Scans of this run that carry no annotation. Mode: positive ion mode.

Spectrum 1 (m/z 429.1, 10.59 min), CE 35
productMz: [341.1,334.8,293.0,358.6,315.1]
RelativeIntensity: [100,25,16,10,6]

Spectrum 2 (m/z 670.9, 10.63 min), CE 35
productMz: [577.1,652.9,557.0,652.0,594.9,576.4,654.0,505.0,635.2,574.0,555.3,556.1,559.0,587.0,387.5,612.5,327.2,533.7]
RelativeIntensity: [100,64,51,23,22,21,17,16,11,11,11,10,9,9,8,8,7,7]

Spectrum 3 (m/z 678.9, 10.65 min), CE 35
productMz: [586.9,492.9,662.9,604.9,659.9,566.9]
RelativeIntensity: [100,8,8,6,4,4]

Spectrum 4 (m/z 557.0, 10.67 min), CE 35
productMz: [539.9,539.1,463.0,443.2]
RelativeIntensity: [100,15,8,7]

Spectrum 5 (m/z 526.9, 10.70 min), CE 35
productMz: [433.0,508.9,413.0]
RelativeIntensity: [100,5,5]

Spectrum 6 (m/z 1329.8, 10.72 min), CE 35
productMz: [1141.6,1312.0,1311.1,1140.6]
RelativeIntensity: [100,89,43,41]

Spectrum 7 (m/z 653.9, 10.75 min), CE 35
productMz: [636.0,540.0,559.0,635.0,560.0,539.4,538.6,611.9,577.0,636.8,522.1,578.1,468.0,610.3,557.9,415.3,356.2,518.0]
RelativeIntensity: [100,79,71,67,44,34,23,18,17,17,15,12,11,11,11,11,11,10]

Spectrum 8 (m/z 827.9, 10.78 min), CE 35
productMz: [811.8,734.9,811.0,810.2,733.9,792.1,697.7,715.0,714.1,732.8,691.7,641.1,791.4,693.0,643.1,809.0,752.8,715.9]
RelativeIntensity: [100,82,81,48,45,43,35,34,32,19,17,15,14,11,9,8,7,7]

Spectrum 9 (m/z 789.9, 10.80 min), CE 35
productMz: [771.1,772.0,695.9,695.0,674.9,712.2,675.9,772.9,757.3,445.1,755.1,692.8,568.8,427.0,658.0,667.8,713.8,508.2]
RelativeIntensity: [100,86,51,41,40,37,29,13,12,11,10,10,9,8,8,7,7,6]

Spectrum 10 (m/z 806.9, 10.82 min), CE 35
productMz: [713.0,693.0,692.2,788.3,789.1,789.8,712.2,711.3,730.5,806.7,619.0,670.8,675.0,748.8,770.6,583.0,710.3,474.8]
RelativeIntensity: [100,48,46,39,33,23,14,12,11,11,10,9,7,6,6,5,4,4]

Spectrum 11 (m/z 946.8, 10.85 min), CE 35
productMz: [810.9,852.9,928.8,928.0,832.0,716.8,833.0,828.4,852.3,870.8,734.5,853.5,686.8,920.5]
RelativeIntensity: [100,81,16,16,15,14,13,7,7,7,5,5,4,4]

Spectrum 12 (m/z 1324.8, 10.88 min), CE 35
productMz: [1306.2,1231.0,1289.4,1249.1,970.9,1042.3,1136.6,1324.8,1064.9,1209.9,1229.6,1239.0]
RelativeIntensity: [100,81,68,65,61,59,53,50,48,45,35,16]

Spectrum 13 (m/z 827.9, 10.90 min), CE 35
productMz: [811.3,697.8,735.0,714.9,810.5,811.9,792.0,733.9,732.8,809.5,715.8,713.8,752.5,616.9,799.4,731.7,639.1,651.2]
RelativeIntensity: [100,94,91,84,59,54,43,38,35,25,24,21,19,17,17,13,13,12]

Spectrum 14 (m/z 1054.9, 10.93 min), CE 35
productMz: [961.1,960.5,978.6,940.7,1036.5,1031.0,847.1,826.1,866.6,884.7,733.5,828.8,825.0,807.8,701.0,979.2,959.1,1037.3]
RelativeIntensity: [100,82,29,21,17,14,14,13,11,9,8,8,8,7,7,7,7,6]

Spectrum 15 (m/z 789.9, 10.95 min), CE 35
productMz: [696.0,771.5,694.9,772.5,674.9,675.5,676.1,764.1,713.0,753.4,624.0,694.3,745.3,601.6,548.2,766.1,657.8,640.9]
RelativeIntensity: [100,93,90,60,59,52,48,31,20,19,16,16,16,10,9,9,8,8]

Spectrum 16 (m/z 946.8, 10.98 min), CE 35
productMz: [810.9,853.0,828.2,832.7,717.0,852.2,829.4,827.3,810.3,929.0]
RelativeIntensity: [100,47,15,10,9,8,6,6,6,4]

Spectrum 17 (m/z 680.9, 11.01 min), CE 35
productMz: [586.9,586.3,492.9,604.9,662.8,566.9]
RelativeIntensity: [100,10,8,6,5,5]

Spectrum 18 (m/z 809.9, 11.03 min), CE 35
productMz: [792.8,716.8,791.8,810.0,622.9,733.6,774.8,734.7]
RelativeIntensity: [100,61,52,8,6,6,5,5]

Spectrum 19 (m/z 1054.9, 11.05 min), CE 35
productMz: [960.7,978.9,940.8,939.9,888.8,904.8,916.0,826.7,866.7,795.2,829.2,445.1,918.9,847.0,825.0]
RelativeIntensity: [100,28,24,21,11,8,8,7,6,6,5,5,5,5,4]

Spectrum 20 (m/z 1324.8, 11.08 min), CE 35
productMz: [1230.7,1210.2,1229.7,840.3,1157.5,1095.7,1060.5,963.5]
RelativeIntensity: [100,16,14,10,9,9,7,6]

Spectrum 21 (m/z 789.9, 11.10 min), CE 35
productMz: [771.8,676.0,674.9,770.4,695.4,694.4,696.2,745.5,633.0,713.8,711.9,654.2,651.8,601.1,772.8,731.2,661.8,624.0]
RelativeIntensity: [100,69,45,38,24,23,22,21,14,14,13,12,10,10,10,10,9,8]

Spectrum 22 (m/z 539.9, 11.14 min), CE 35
productMz: [522.7,446.0,539.8,445.3]
RelativeIntensity: [100,12,6,4]

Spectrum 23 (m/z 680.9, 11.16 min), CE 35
productMz: [586.9,662.9,493.0,604.9,660.0]
RelativeIntensity: [100,7,7,6,4]

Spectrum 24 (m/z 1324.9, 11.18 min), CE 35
productMz: [1230.9,1136.7,1116.7,1060.9,1249.9,1228.3,1065.0,1002.9,1229.4,1096.7,778.9,1092.2,1209.9]
RelativeIntensity: [100,40,33,20,20,18,16,14,13,12,8,7,7]

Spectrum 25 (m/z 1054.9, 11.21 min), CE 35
productMz: [961.1,978.7,939.9,940.9,960.4,1035.7,867.1,794.8,918.9,826.0,1037.1]
RelativeIntensity: [100,32,21,20,17,15,14,9,9,8,7]

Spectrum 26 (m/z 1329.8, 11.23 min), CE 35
productMz: [1251.8,1119.0,1214.6,1222.8,1235.9,1187.3,1232.6,1310.9,1193.3,1080.9,986.8,1138.9,1181.8,921.8]
RelativeIntensity: [100,97,83,83,70,68,66,44,44,41,28,23,23,20]

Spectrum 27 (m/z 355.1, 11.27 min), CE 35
productMz: [267.0,285.0,339.1]
RelativeIntensity: [100,17,5]

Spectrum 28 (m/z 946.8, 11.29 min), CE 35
productMz: [810.8,852.9,852.2,831.7,716.9,928.5,832.8,828.1,850.7,828.8]
RelativeIntensity: [100,47,10,10,7,7,6,6,5,5]

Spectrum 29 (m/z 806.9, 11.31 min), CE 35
productMz: [713.0,693.0,788.9,789.9,711.8,788.0,730.7,692.0,770.8,619.1,710.5,735.2,669.9,673.9,657.4,523.1,525.3,709.5]
RelativeIntensity: [100,64,42,30,23,23,23,22,19,12,9,9,8,8,8,8,8,8]

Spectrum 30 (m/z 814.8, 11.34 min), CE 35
productMz: [723.0,740.7,722.3,702.9,720.8,740.0,798.8,681.0,701.8,646.9,798.1,628.9,680.1]
RelativeIntensity: [100,42,33,29,21,15,13,13,7,6,6,6,5]

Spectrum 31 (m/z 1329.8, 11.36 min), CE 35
productMz: [1214.8,1234.8,1141.4,1233.8,1056.8,673.2,1235.8,1043.5]
RelativeIntensity: [100,59,24,22,20,17,11,10]

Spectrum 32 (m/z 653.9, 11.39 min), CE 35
productMz: [636.0,539.9,559.2,634.9,637.0,538.9,560.1,555.8,653.9,518.0,611.8,541.6,577.8,609.1,440.6,633.2,491.2,610.0]
RelativeIntensity: [100,74,67,46,40,31,28,22,19,11,8,7,6,6,6,5,5,5]

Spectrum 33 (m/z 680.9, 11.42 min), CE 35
productMz: [586.9,492.9,604.7,660.0,663.0]
RelativeIntensity: [100,8,8,5,5]

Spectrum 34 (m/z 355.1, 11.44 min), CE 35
productMz: [267.0,285.1,339.0]
RelativeIntensity: [100,13,4]

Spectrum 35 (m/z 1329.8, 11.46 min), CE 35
productMz: [1306.0,1235.8,1193.5,1214.6,1198.1,1310.9,1140.7,1179.7,1232.4,1120.9,1122.5,1048.5]
RelativeIntensity: [100,88,76,73,50,48,46,46,36,26,25,16]

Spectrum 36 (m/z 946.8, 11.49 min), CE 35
productMz: [811.0,853.0,717.0,852.4,810.4,829.0,831.9,928.8,870.6,832.9]
RelativeIntensity: [100,38,10,10,9,6,5,5,4,4]

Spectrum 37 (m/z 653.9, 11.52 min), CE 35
productMz: [559.8,635.0,539.9,539.0,558.7,637.1,635.9,403.2,611.9,653.8,505.8,576.8,504.1,221.4,446.9,520.8,538.0,595.7]
RelativeIntensity: [100,92,70,63,55,51,48,17,16,15,14,12,11,10,9,9,9,9]

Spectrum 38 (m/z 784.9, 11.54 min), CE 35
productMz: [690.8,766.9,670.9,669.8,765.9,689.3,688.1,672.9,784.7,708.0,596.7,708.9,600.7,651.7,767.7,646.5,648.2,486.0]
RelativeIntensity: [100,67,58,32,21,12,11,11,10,9,9,8,6,6,5,5,5,4]

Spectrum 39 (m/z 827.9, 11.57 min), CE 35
productMz: [714.9,734.9,810.8,811.6,697.9,733.1,734.0,809.9,715.9,640.8,731.6,692.8,752.4,714.0,809.1,599.1,539.2,791.8]
RelativeIntensity: [100,98,95,92,46,40,31,22,16,14,11,9,8,8,7,6,6,6]

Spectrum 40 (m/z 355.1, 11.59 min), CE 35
productMz: [267.0,284.9,339.1]
RelativeIntensity: [100,15,4]

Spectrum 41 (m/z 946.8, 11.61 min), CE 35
productMz: [810.9,852.7,828.2,829.2,870.6,717.1,831.9,833.1]
RelativeIntensity: [100,62,16,8,7,6,6,4]

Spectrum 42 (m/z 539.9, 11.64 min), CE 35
productMz: [522.8,445.8]
RelativeIntensity: [100,13]

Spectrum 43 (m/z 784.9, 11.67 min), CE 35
productMz: [690.7,766.8,671.1,670.2,765.5,708.9,669.1,785.1,688.0,596.8,767.9,688.9,600.8,581.1,694.9,672.9,704.9,649.1]
RelativeIntensity: [100,64,61,30,20,15,11,11,9,9,8,7,7,6,6,5,5,4]

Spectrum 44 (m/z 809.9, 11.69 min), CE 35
productMz: [717.0,792.8,791.9,809.9,734.1,696.8,793.8,623.1,734.7]
RelativeIntensity: [100,79,50,14,13,10,7,7,5]

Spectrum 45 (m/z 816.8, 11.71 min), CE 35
productMz: [722.9,740.8,702.9,722.1,798.9,702.2,680.9,720.8,646.6,628.8,679.9,798.3,719.8]
RelativeIntensity: [100,38,31,20,17,16,15,15,8,8,7,6,4]

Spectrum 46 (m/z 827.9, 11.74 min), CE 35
productMz: [811.8,715.0,716.0,810.9,698.0,735.0,791.8,735.8,732.9,812.8,693.2,733.8,810.1,753.7,677.0,643.9,751.5,794.1]
RelativeIntensity: [100,63,54,45,35,34,29,20,16,15,14,13,9,7,6,6,6,6]

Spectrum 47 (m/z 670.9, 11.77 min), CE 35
productMz: [576.9,653.0,557.0,556.2,576.1,595.0,594.4,652.3,411.0,535.0,670.9,592.2,574.9,558.9,484.8,522.7]
RelativeIntensity: [100,41,31,23,18,13,10,10,10,9,9,7,7,6,5,4]

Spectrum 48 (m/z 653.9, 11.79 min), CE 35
productMz: [634.9,559.0,539.1,635.8,560.1,539.9,636.8,576.8,578.0,611.9,517.3,612.8,558.1,653.9,428.7,632.9,533.3,450.1]
RelativeIntensity: [100,87,75,56,43,32,32,16,15,14,12,11,11,9,8,8,7,7]

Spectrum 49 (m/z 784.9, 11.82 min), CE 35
productMz: [690.9,766.8,670.8,670.0,765.7,688.5,690.2,672.8,784.7,597.0,503.9,671.7,708.8,740.9,669.3,599.1,708.0,772.3]
RelativeIntensity: [100,69,59,28,23,18,13,12,11,8,6,5,5,5,5,4,4,4]

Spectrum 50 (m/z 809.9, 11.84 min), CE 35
productMz: [716.9,792.0,792.9,809.9,696.8,733.8,734.7,622.8,793.8,774.8]
RelativeIntensity: [100,63,57,10,9,9,8,8,5,4]

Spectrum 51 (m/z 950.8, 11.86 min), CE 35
productMz: [836.8,814.9,856.8,855.0]
RelativeIntensity: [100,10,9,4]

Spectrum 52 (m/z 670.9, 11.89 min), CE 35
productMz: [577.0,653.0,556.9,594.7,576.3,534.9,411.1,652.3,556.3,671.2,653.7,574.8]
RelativeIntensity: [100,43,22,18,13,11,11,8,6,6,6,5]

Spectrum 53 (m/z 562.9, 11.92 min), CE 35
productMz: [544.9,562.6,469.0,475.0,449.0,527.0]
RelativeIntensity: [100,20,17,10,7,6]

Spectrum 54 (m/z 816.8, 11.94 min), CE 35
productMz: [723.0,702.9,740.6,798.9,680.9,720.8,702.1,722.0,629.1,739.6,720.1,679.9,646.5,798.1]
RelativeIntensity: [100,55,32,28,23,18,16,13,8,6,5,5,5,4]

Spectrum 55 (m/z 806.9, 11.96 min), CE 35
productMz: [712.9,788.8,693.0,692.2,788.0,712.2,671.1,786.9,710.0,619.4,710.9,690.9,674.9,624.9,730.9]
RelativeIntensity: [100,87,66,15,15,15,11,9,7,6,5,5,4,4,4]

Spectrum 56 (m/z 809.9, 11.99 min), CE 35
productMz: [716.9,792.8,792.0,734.9,734.1,623.1,774.8,697.0,810.2,696.1]
RelativeIntensity: [100,62,40,7,7,7,5,5,5,5]

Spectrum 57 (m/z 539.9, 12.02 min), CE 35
productMz: [522.8,445.9,540.2]
RelativeIntensity: [100,14,8]

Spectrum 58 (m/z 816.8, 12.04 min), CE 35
productMz: [723.0,702.9,722.3,740.4,798.9,680.9,720.8,701.9,741.0,628.9,798.0,679.9,430.8,646.2]
RelativeIntensity: [100,45,34,31,29,26,26,20,16,10,10,9,5,4]

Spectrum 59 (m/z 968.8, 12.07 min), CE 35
productMz: [874.9,950.9,874.1,855.0,950.0,892.5,780.6,560.7,832.8,872.9,854.3,831.9,781.2,893.4,837.1,759.9]
RelativeIntensity: [100,56,34,15,11,11,11,10,10,8,6,6,6,4,4,4]

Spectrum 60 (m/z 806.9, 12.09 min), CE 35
productMz: [712.8,788.9,693.0,691.9,710.7,711.9,806.7,730.8,670.9,788.3,619.0,670.2,770.8,675.0,772.3,769.9]
RelativeIntensity: [100,81,54,19,15,14,14,12,9,8,6,6,6,5,4,4]

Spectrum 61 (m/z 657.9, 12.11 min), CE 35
productMz: [544.9,565.0,562.7,640.9,543.8,527.0,523.1,561.7,640.0,564.1,583.0,639.2,582.3,641.9,522.2]
RelativeIntensity: [100,85,53,47,38,38,24,22,21,20,11,11,10,5,5]

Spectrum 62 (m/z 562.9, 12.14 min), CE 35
productMz: [544.9,562.6,469.1,475.1,527.1,449.0,401.2]
RelativeIntensity: [100,20,13,12,6,5,5]

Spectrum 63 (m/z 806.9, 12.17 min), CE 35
productMz: [712.8,788.9,693.0,711.1,692.0,770.8,788.3,674.6,730.8,806.8,790.1,671.0,618.9]
RelativeIntensity: [100,59,52,15,13,9,8,7,5,5,5,5,5]

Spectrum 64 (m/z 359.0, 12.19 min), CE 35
productMz: [341.0,270.0,269.0,327.1,358.8,271.0,268.1,287.0,288.1]
RelativeIntensity: [100,21,14,11,9,9,8,6,5]

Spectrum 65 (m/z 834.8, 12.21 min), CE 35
productMz: [816.9,740.8,720.9,834.8,816.1,720.0,817.9,739.8,697.7,738.9,698.9,758.8]
RelativeIntensity: [100,37,22,21,20,14,11,9,9,5,5,4]

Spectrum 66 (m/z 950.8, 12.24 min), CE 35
productMz: [836.9,856.8,814.9,932.8,855.0]
RelativeIntensity: [100,20,19,9,4]

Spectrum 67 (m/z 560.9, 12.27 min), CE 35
productMz: [544.9,544.3,469.0,475.1,527.0,401.1,449.1]
RelativeIntensity: [100,14,13,11,9,6,4]

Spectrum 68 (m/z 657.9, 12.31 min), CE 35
productMz: [544.9,565.0,640.8,543.9,563.0,527.0,522.9,562.2,639.9,582.7,563.9,622.3,641.7,470.9,561.2,521.9]
RelativeIntensity: [100,92,42,37,27,23,21,20,10,10,9,9,7,7,5,4]

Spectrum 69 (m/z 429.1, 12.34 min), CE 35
productMz: [341.1,334.9,358.3,410.8,319.0,358.9]
RelativeIntensity: [100,10,7,6,4,4]

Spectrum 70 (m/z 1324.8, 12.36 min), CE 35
productMz: [1230.6,1210.6,1136.6,1188.8,1209.5,1211.2,1094.9,1307.0,1187.7,1249.0,1191.8,634.9,887.0,1292.7,1229.7,916.7,1192.5,1052.9]
RelativeIntensity: [100,69,52,39,26,21,19,19,16,14,10,9,9,8,7,7,5,5]

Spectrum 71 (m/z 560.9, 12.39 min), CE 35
productMz: [545.0,468.9,544.3,527.0,475.2,449.0,401.2,341.2]
RelativeIntensity: [100,25,20,20,9,7,6,6]

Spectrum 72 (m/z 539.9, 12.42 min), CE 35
productMz: [522.9,445.8,522.1]
RelativeIntensity: [100,19,12]

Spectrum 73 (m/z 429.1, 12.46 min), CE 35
productMz: [341.0,334.9,358.2,318.9,359.0]
RelativeIntensity: [100,8,8,6,4]

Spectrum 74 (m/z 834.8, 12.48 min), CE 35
productMz: [816.7,740.8,721.0,834.8,698.9,818.0,719.9,738.7,739.8,697.7,702.5,648.9]
RelativeIntensity: [100,42,31,19,17,13,12,11,11,11,5,4]

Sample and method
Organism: Homo sapiens
Instrument: Thermo LTQ XL
Method: gel loaded with 2ug_Protein
Treatment: exercise on treadmill
Fraction: gel slice N
Material: sweat
Sample: chromatography: Reversed phase; Easy-Spray PepMap 50µm x 150µm, 100Å, 2µm
Data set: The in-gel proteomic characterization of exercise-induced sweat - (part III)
